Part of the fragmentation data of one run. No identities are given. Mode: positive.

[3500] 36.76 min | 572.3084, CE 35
554.292 100
498.429 69
410.052 52
537.027 46
227.128 37
514.355 34
543.483 31
542.669 30
528.519 29
441.264 27
500.979 25
363.129 23
440.124 20
555.259 18
392.326 17
512.178 16
519.262 14
526.525 14
366.329 13
349.369 12
427.438 11
439.224 11
413.199 11
424.305 11
365.371 10
359.053 10
482.227 9
316.884 9
510.375 9
167.103 9
374.113 9
513.660 9
411.367 9
387.179 9
497.731 8
357.212 8

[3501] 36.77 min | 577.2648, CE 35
559.263 100
560.286 11
393.169 6
411.174 6
249.144 4
505.223 3
351.179 2

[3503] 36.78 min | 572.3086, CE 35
554.284 100
536.940 67
514.387 62
536.169 59
227.109 56
498.454 56
441.207 46
519.010 46
410.253 37
411.179 31
543.652 29
542.571 28
528.344 27
365.085 25
310.993 22
482.377 20
529.332 20
510.476 20
357.129 19
409.127 18
526.386 18
335.242 18
501.387 18
392.435 17
555.389 16
563.047 16
209.208 15
407.435 15
513.281 15
440.243 15
470.265 15
427.502 14
350.381 14
484.471 14
442.366 13
485.590 13

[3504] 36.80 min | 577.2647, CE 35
559.277 100
560.365 12
411.276 6
393.267 4
249.212 4
505.299 3
351.178 3

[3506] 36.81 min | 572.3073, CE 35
554.330 100
514.356 93
498.311 49
536.191 44
484.012 44
542.775 42
410.265 40
513.289 37
510.244 24
441.209 23
512.512 22
411.269 20
553.368 20
365.076 19
528.312 19
409.247 18
363.278 17
507.394 15
392.392 15
366.218 14
391.151 12
440.241 12
543.512 12
458.309 10
470.275 9
305.001 9
501.221 9
537.249 9
227.206 8
497.144 8
519.206 8
336.218 7
253.919 7
540.978 7
335.237 7
289.098 7

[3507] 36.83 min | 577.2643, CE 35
559.241 100
560.353 15
411.165 6
393.146 5
249.209 4
505.256 3
351.153 3

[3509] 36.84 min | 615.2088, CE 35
597.191 100
287.146 86
329.099 57
311.184 41
579.133 41
455.170 34
596.542 17
437.230 16
395.144 14
571.352 9
407.236 9
453.099 8
369.272 8
409.247 7
363.226 6
391.143 5
553.361 4
471.234 4
557.372 3
513.306 3
413.287 3
569.347 3
353.017 3
561.305 3
411.144 3
543.119 3
467.244 3
367.264 2
441.243 2
531.290 2
483.182 2
351.370 2
346.967 2

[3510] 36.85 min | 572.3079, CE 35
514.329 100
441.347 54
554.341 44
411.248 32
513.403 30
536.551 24
392.406 24
365.228 20
410.292 19
519.192 18
555.365 18
484.381 16
537.282 15
363.181 14
483.425 14
498.571 14
311.246 14
227.271 14
512.701 13
391.258 11
456.206 11
501.434 11
543.083 10
528.557 9
510.140 9
455.260 9
500.695 9
318.063 8
409.228 8
440.202 8
317.142 7
511.338 7
526.397 7
439.238 6
394.081 6
316.138 6

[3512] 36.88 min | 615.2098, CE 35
597.099 100
287.183 90
329.159 48
311.128 38
579.169 29
455.142 20
395.107 11
437.236 6
369.227 4
293.134 3
409.194 3
571.222 2
543.191 2

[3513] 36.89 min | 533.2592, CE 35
445.207 100
335.188 4
401.322 3
446.173 2

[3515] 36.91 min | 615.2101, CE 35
597.135 100
287.104 77
329.130 43
311.108 37
455.141 35
579.157 32
437.255 13
395.128 12
369.245 11
571.229 3
353.168 2
535.271 2

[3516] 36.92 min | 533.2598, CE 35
445.248 100
335.148 4
401.220 3

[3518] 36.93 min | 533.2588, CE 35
445.180 100
401.276 4
335.187 4
446.251 2

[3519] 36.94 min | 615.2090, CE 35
597.137 100
287.141 63
455.221 49
329.133 33
311.160 27
579.141 22
437.194 15
395.128 11
369.238 11
543.213 5
467.256 5
377.120 4
293.113 3
571.241 3
452.979 3
553.316 3
535.178 2
333.142 2

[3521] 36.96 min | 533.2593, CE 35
445.194 100
401.263 5
335.120 4
317.175 2
446.211 2

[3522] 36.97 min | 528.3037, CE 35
335.040 100
397.135 59
510.214 58
468.085 41
511.385 40
396.251 37
349.332 33
499.527 26
408.267 25
423.342 25
365.321 23
466.439 22
275.103 20
366.281 18
456.304 16
434.159 15
484.261 15
485.308 12
407.334 12
347.331 12
514.384 11
409.383 11
479.503 10
308.239 10
370.256 10
336.311 9
291.933 9
337.300 9
492.527 9
359.146 9
446.533 9
363.249 8
339.397 8
424.292 8
432.523 8
327.385 8

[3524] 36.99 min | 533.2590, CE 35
445.203 100
401.210 6
335.210 5
317.148 3
446.239 2

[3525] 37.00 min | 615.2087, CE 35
597.434 100
455.241 49
395.101 47
596.802 44
287.163 42
579.125 38
311.215 26
453.239 24
543.256 23
329.102 21
377.247 20
333.280 19
571.465 18
369.153 17
437.265 15
569.339 12
477.362 11
485.343 9
364.965 9
261.122 8
293.223 8
415.087 8
535.461 6
320.978 6
553.305 6
557.312 6
409.180 5
467.167 5
570.806 5
391.246 4
483.374 4
351.187 4
525.398 4
375.102 4
376.431 4
315.291 3

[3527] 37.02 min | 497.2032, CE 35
369.184 100
479.250 82
351.155 56
461.282 8
309.238 7
249.078 5
333.204 3
439.281 3
425.318 2

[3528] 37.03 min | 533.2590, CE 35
445.198 100
401.339 6
335.074 6
317.198 3

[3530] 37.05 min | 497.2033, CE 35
369.165 100
479.190 71
351.251 56
461.189 12
309.251 7
249.092 4
425.268 3
439.206 3
345.121 2
333.290 2
335.206 2

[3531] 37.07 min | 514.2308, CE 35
470.355 100
353.113 64
362.188 57
496.237 55
383.205 54
352.266 51
445.162 48
472.260 36
255.111 33
369.243 32
457.724 31
454.359 30
306.167 30
469.304 28
347.305 27
333.258 27
394.185 25
491.448 25
210.025 23
505.309 23
452.295 22
468.484 22
361.311 22
487.396 21
499.183 21
194.035 19
447.276 17
334.943 16
360.710 15
458.443 14
485.825 13
223.136 12
329.290 11
268.901 11
478.165 11
370.211 11

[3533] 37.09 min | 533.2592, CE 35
445.226 100
335.124 4
401.177 4

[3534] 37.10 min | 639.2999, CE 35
347.189 100
495.197 77
329.198 18
333.227 13
477.278 4

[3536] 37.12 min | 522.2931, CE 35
370.315 100
369.223 90
504.310 79
354.268 54
494.293 43
368.229 30
353.277 27
487.059 27
311.120 19
367.216 19
476.227 18
352.337 17
343.185 14
493.233 12
469.195 11
486.048 9
337.029 8
335.033 7
278.236 7
309.208 7
478.380 6
433.248 6
325.093 6
460.370 6
361.358 5
438.449 5
333.899 5
436.060 5
451.285 5
462.061 5
505.400 5
336.201 5
449.037 4
390.023 4
312.184 4
282.135 4

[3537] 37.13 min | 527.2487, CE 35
465.268 100
509.319 81
481.265 67
369.155 36
351.168 25
491.215 4
447.265 3
463.301 3

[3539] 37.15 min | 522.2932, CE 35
486.995 100
310.965 32
469.076 26
370.186 15
504.158 12
451.057 11
369.263 7
354.297 7
353.346 7
167.141 7
486.227 6
149.189 5
504.927 5
321.049 5
368.279 5
343.309 3
493.661 3
367.280 3
293.059 3
338.232 3

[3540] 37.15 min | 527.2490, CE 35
465.293 100
509.219 75
481.278 63
369.243 35
351.164 23
491.249 5
463.326 3
447.304 3

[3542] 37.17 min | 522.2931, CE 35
486.990 100
311.087 36
469.031 33
486.325 18
504.287 11
451.322 11
167.147 10
310.388 6
149.184 5
320.837 4
370.300 4
292.947 3
354.240 3
369.111 3
494.181 3
450.664 2

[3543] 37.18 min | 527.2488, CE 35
465.285 100
509.207 74
481.265 66
369.245 34
351.246 23
491.311 5
463.330 3
447.366 3

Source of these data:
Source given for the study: Eucalyptus camaldulensis
Acquired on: LTQ-FT (Thermo Fisher Scientific)
Run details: tissue: leaf; isolate: KDRI2022_SE32_EC0001; organism: Eucalyptus camaldulensis
Study: Eucalyptus camaldulensis leaf metabolite analysis
